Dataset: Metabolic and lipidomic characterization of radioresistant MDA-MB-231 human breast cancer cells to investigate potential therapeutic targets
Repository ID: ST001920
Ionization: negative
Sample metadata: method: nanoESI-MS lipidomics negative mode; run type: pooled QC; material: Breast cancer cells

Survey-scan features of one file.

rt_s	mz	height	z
1	885.6	1.1e4	-
2	536.6	9.6e3	-
2	559.1	7.0e3	-
2	787.8	7.2e3	-
3	565.0	1.2e4	-
3	537.9	6.1e3	-
3	786.3	1.1e4	-
3	885.7	9.3e3	-
3	584.7	1.2e4	-
3	584.2	7.0e3	-
4	785.7	9.2e3	-
4	593.8	7.7e3	-
4	596.3	6.4e3	-
4	610.1	6.4e3	-
4	535.7	6.2e3	-
5	564.1	1.2e4	-
5	562.7	1.3e4	-
5	560.7	6.6e3	-
5	563.4	1.4e4	-
5	594.2	1.1e4	-
5	535.8	7.1e3	-
5	586.6	6.7e3	-
5	785.4	9.2e3	-
5	760.2	8.0e3	-
5	759.8	7.2e3	-
6	584.9	1.3e4	-
6	564.6	1.0e4	-
6	537.0	1.2e4	-
6	584.3	9.9e3	-
6	566.1	8.1e3	-
6	807.3	7.2e3	-
6	534.8	8.1e3	-
6	562.2	7.6e3	-
6	561.4	6.8e3	-
6	562.7	1.4e4	-
6	886.5	6.1e3	-
6	566.3	7.7e3	-
6	887.6	7.6e3	-
7	584.1	8.1e3	-
7	747.8	6.8e3	-
7	747.6	6.4e3	-
7	586.2	7.4e3	-
7	807.8	6.7e3	-
7	596.2	6.4e3	-
7	885.6	9.2e3	-
7	561.7	6.9e3	-
7	584.7	1.1e4	-
7	563.4	1.5e4	-
7	563.8	1.1e4	-
7	610.1	6.2e3	-
7	535.2	9.0e3	-
7	564.6	9.1e3	-
8	535.0	1.0e4	-
8	564.3	9.6e3	-
8	537.0	1.3e4	-
8	785.9	1.2e4	-
8	585.9	7.0e3	-
8	586.4	7.1e3	-
8	534.6	6.2e3	-
8	761.0	6.1e3	-
9	615.9	6.3e3	-
9	563.3	1.6e4	-
9	585.7	9.0e3	-
9	759.9	8.6e3	1
9	536.1	7.6e3	-
9	594.2	9.8e3	1
9	561.8	7.0e3	-
9	584.6	1.4e4	-
9	608.6	6.6e3	-
9	885.5	9.4e3	1
10	608.6	6.6e3	-
10	562.5	1.3e4	-
10	558.9	7.7e3	-
10	785.3	6.9e3	-
10	759.8	6.8e3	-
10	566.5	6.0e3	-
10	584.7	1.4e4	-
10	586.9	8.6e3	-
10	807.4	6.0e3	-
10	616.1	6.6e3	-
10	594.1	1.0e4	-
10	887.6	6.4e3	-
11	786.3	1.2e4	-
11	564.3	1.1e4	-
11	583.0	6.6e3	-
11	562.3	8.3e3	-
11	561.6	7.7e3	-
11	583.8	6.3e3	-
11	565.0	1.2e4	-
11	562.7	1.4e4	-
11	788.4	1.2e4	-
12	747.5	6.6e3	-
12	863.6	6.1e3	-
12	563.3	1.5e4	-
12	787.7	7.9e3	-
12	561.0	7.7e3	-
12	564.1	1.2e4	-
12	610.4	6.5e3	-
12	594.1	9.7e3	-
12	585.7	6.7e3	-
13	587.0	8.2e3	-
13	537.0	1.2e4	-
13	786.9	8.2e3	-
13	788.0	7.3e3	-
13	584.1	7.1e3	-
13	535.4	8.1e3	-
13	561.4	7.5e3	-
13	610.0	6.6e3	-
14	562.3	1.1e4	-
14	585.8	6.7e3	-
14	594.1	9.3e3	-
14	787.4	7.7e3	-
14	565.0	1.2e4	-
14	586.7	8.1e3	-
14	561.1	7.5e3	-
14	788.5	9.3e3	1
14	561.8	7.5e3	-
14	585.2	1.2e4	-
14	807.5	6.3e3	-
15	786.0	1.2e4	-
15	564.4	1.0e4	-
15	585.0	1.4e4	-
15	786.8	7.7e3	-
15	559.0	6.4e3	-
15	760.1	8.6e3	-
16	564.8	1.1e4	-
16	585.2	1.0e4	-
16	563.2	1.6e4	-
16	583.8	6.7e3	-
16	610.5	6.2e3	-
16	537.0	1.3e4	1
16	594.2	1.0e4	-
16	536.0	6.1e3	-
16	584.3	9.5e3	-
16	566.4	6.6e3	-
16	608.8	6.5e3	-
16	536.5	6.2e3	-
16	785.5	1.0e4	-
17	563.0	1.7e4	-
17	535.1	9.9e3	-
17	747.7	6.4e3	-
17	586.0	6.4e3	-
17	539.3	6.1e3	-
17	785.8	1.0e4	-
17	558.8	6.8e3	-
17	536.4	8.3e3	-
18	535.3	9.1e3	-
18	583.0	6.4e3	-
18	566.1	8.2e3	-
18	564.3	1.1e4	-
19	786.5	1.0e4	-
19	563.8	1.0e4	-
19	584.3	8.7e3	-
19	594.1	1.0e4	-
19	586.6	9.2e3	-
19	786.3	1.1e4	-
19	585.6	9.2e3	-
20	565.1	1.1e4	-
20	747.6	6.9e3	-
20	562.4	1.0e4	-
20	787.7	7.5e3	-
20	561.6	6.1e3	-
20	558.7	6.8e3	-
20	565.6	7.4e3	-
20	789.3	6.9e3	1
20	807.6	6.0e3	-
20	585.9	9.2e3	-
20	563.0	1.8e4	-
21	568.1	6.4e3	-
21	616.0	6.3e3	-
21	536.2	6.4e3	-
21	885.6	9.0e3	-
21	582.4	6.1e3	-
21	587.1	7.7e3	-
21	787.2	8.5e3	-
21	585.1	1.3e4	-
21	785.8	1.1e4	-
22	583.4	6.6e3	-
22	537.6	6.5e3	-
22	788.4	1.1e4	-
22	584.1	7.4e3	-
22	563.8	9.4e3	-
22	608.8	7.0e3	-
22	584.8	1.2e4	-
22	609.1	6.9e3	-
22	760.4	8.9e3	-
22	587.5	6.1e3	-
22	594.1	1.0e4	1
22	537.1	1.2e4	1
22	564.9	1.0e4	-
22	536.0	7.7e3	-
23	788.0	9.0e3	-
23	561.4	6.2e3	-
23	564.1	1.2e4	-
23	559.0	6.7e3	-
23	561.4	7.5e3	-
23	885.6	9.2e3	1
23	610.3	6.5e3	-
23	585.4	1.0e4	-
24	535.4	8.2e3	-
